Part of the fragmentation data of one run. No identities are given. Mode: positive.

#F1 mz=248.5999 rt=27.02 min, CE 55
"164.0394","999"
"128.0364","972"
"76.0343","860"
"58.9047","956"

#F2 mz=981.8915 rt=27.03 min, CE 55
"641.7275","959"
"441.5087","999"
"348.2653","924"
"83.9158","853"
"73.1066","832"

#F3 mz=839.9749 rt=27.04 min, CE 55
"744.0513","999"
"268.8349","875"
"178.1313","792"
"105.4979","750"

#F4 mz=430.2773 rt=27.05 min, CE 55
"352.4211","880"
"159.8191","843"
"89.9472","913"
"89.9369","999"
"76.9131","831"
"73.0431","787"

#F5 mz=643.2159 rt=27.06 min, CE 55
"424.7115","999"
"216.2690","777"
"119.8862","779"
"99.0962","757"
"93.1211","759"
"80.0619","699"

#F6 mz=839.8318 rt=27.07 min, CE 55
"722.4504","991"
"416.4940","999"
"218.9766","994"
"89.0411","896"

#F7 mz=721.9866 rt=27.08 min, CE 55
"522.5708","999"
"162.9766","855"
"131.1381","776"
"118.1111","786"

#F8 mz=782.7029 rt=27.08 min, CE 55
"748.8792","999"
"684.8607","904"
"523.2881","929"
"321.8779","965"
"134.9855","930"
"64.9978","818"

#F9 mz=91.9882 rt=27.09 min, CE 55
"70.2177","955"
"59.5041","999"
"55.0400","746"

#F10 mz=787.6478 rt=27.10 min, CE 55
"584.4395","939"
"449.0090","999"
"413.9307","902"
"347.7000","860"
"338.3599","742"
"166.1197","819"

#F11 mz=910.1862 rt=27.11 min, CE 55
"449.6829","999"
"312.8086","920"
"223.4641","775"
"113.8907","896"
"94.7328","867"

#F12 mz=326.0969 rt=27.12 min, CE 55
"252.9290","999"
"126.4533","913"
"118.8939","723"
"110.6496","877"
"102.2530","838"
"81.7865","866"
"73.1030","904"
"64.5818","769"

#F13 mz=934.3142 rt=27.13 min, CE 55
"739.3304","999"
"478.0164","839"
"206.0549","928"
"153.8333","908"
"132.0330","856"
"111.1289","945"
"73.9684","731"
"73.9633","726"

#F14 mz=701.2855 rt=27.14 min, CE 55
"445.7085","999"
"404.4651","938"
"75.0080","931"
"56.9726","868"

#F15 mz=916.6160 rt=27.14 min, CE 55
"914.1429","955"
"736.7872","880"
"533.9699","939"
"284.2025","999"

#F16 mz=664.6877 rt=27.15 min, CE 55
"348.3106","839"
"292.1267","999"
"267.0234","819"
"135.8887","774"
"135.1703","762"
"117.9481","840"
"99.9751","745"
"96.9569","797"
"55.0442","712"

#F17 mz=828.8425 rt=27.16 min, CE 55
"498.3192","999"
"348.6810","852"
"118.8167","916"
"65.4272","786"

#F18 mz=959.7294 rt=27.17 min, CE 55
"410.8896","921"
"186.6503","999"
"175.8535","809"
"115.6481","808"

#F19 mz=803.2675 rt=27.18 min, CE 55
"711.3282","999"
"475.0169","843"
"422.0783","860"
"159.2022","888"
"81.0108","800"

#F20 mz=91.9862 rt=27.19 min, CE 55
"67.3023","860"
"58.8276","916"
"50.9016","999"

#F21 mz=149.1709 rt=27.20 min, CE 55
"146.4439","716"
"128.2729","959"
"92.9408","999"
"92.7660","804"
"69.3329","705"

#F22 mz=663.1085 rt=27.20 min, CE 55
"328.8144","823"
"321.5450","976"
"290.3535","999"
"244.5419","860"
"185.2740","966"
"148.1382","813"
"75.5823","806"
"74.1665","938"
"53.3051","693"

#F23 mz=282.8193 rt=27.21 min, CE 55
"164.2536","999"
"159.9621","924"
"107.3185","970"
"98.8769","897"
"76.8937","894"
"71.6402","910"
"62.7520","969"
"56.4158","813"
"51.8459","924"

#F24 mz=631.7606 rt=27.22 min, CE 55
"445.2727","909"
"304.0593","902"
"291.3094","859"
"283.9114","999"
"62.0375","787"

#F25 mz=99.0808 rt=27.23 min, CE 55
"84.9624","787"
"83.8399","926"
"56.9232","999"
"54.2321","770"
"52.2555","724"

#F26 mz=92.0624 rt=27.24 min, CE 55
"72.4686","862"
"70.2297","799"
"65.2961","939"
"62.1773","999"

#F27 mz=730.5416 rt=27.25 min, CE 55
"700.7188","999"
"471.2933","961"
"378.7619","948"
"55.9344","851"

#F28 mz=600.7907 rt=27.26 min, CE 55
"236.2459","967"
"141.9577","936"
"106.9714","999"
"63.0181","840"

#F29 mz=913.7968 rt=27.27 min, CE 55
"124.9236","999"
"108.9350","917"
"91.9128","885"
"70.0774","957"

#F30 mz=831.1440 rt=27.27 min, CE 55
"777.4339","984"
"758.4836","999"
"592.1688","834"
"345.7964","831"
"328.6804","950"
"281.7727","811"
"221.1715","817"
"193.0317","897"

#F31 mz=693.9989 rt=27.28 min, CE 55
"490.8566","994"
"142.7795","847"
"118.3025","914"
"111.8223","932"
"109.4654","883"
"94.5227","800"
"71.1109","994"
"66.4504","843"
"65.5527","951"
"62.2479","999"
"59.2964","899"

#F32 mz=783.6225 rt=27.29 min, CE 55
"731.6222","999"
"229.1295","882"
"151.8194","884"
"151.0550","837"
"78.0703","756"
"65.9955","794"

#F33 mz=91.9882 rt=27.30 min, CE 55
"83.4565","859"
"76.7820","905"
"74.9440","904"
"67.7347","999"
"65.2383","798"

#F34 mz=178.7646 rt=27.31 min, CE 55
"128.1186","909"
"116.6336","852"
"95.6272","999"
"89.9754","979"
"86.3389","853"
"75.2272","818"
"55.5779","907"
"54.4640","900"
"52.1400","777"
"51.0165","711"

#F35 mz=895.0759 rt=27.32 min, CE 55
"489.1153","999"
"193.7611","912"
"147.5258","780"
"146.7026","780"
"134.2663","930"
"122.3601","852"
"110.4691","811"
"104.4451","772"
"94.7732","745"
"77.2987","752"
"76.8233","784"
"74.9098","790"

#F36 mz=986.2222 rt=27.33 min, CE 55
"590.0042","955"
"583.0784","929"
"564.9854","999"
"543.2562","969"
"173.0673","827"
"121.9981","802"

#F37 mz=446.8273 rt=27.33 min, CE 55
"307.3348","999"
"305.6715","980"
"295.8753","904"
"206.9206","869"
"126.0814","931"

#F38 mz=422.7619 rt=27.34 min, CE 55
"411.7766","999"
"289.9743","751"
"240.7984","772"
"168.2071","818"
"151.1312","754"
"118.1357","783"
"90.0952","701"
"86.8994","771"
"66.0983","717"

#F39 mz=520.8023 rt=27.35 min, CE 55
"512.2460","999"
"400.4744","802"
"235.4798","831"
"209.5025","719"
"105.1738","771"
"103.6879","735"
"83.5032","869"
"76.1911","774"
"60.7469","717"

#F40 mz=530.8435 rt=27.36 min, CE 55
"396.3476","986"
"350.6892","999"
"316.3911","888"
"168.0621","865"
"148.8301","997"
"146.1472","974"
"94.0424","886"
"67.9091","773"

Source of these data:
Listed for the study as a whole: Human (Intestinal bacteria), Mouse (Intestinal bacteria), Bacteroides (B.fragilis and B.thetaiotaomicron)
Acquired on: Thermo Q-Exactive HF
This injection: method: Fmoc-derivatization-LC-HRMS; time: 24 h; treatment: 13C-labelled inulin tracer; material: culture medium supernatant
Project: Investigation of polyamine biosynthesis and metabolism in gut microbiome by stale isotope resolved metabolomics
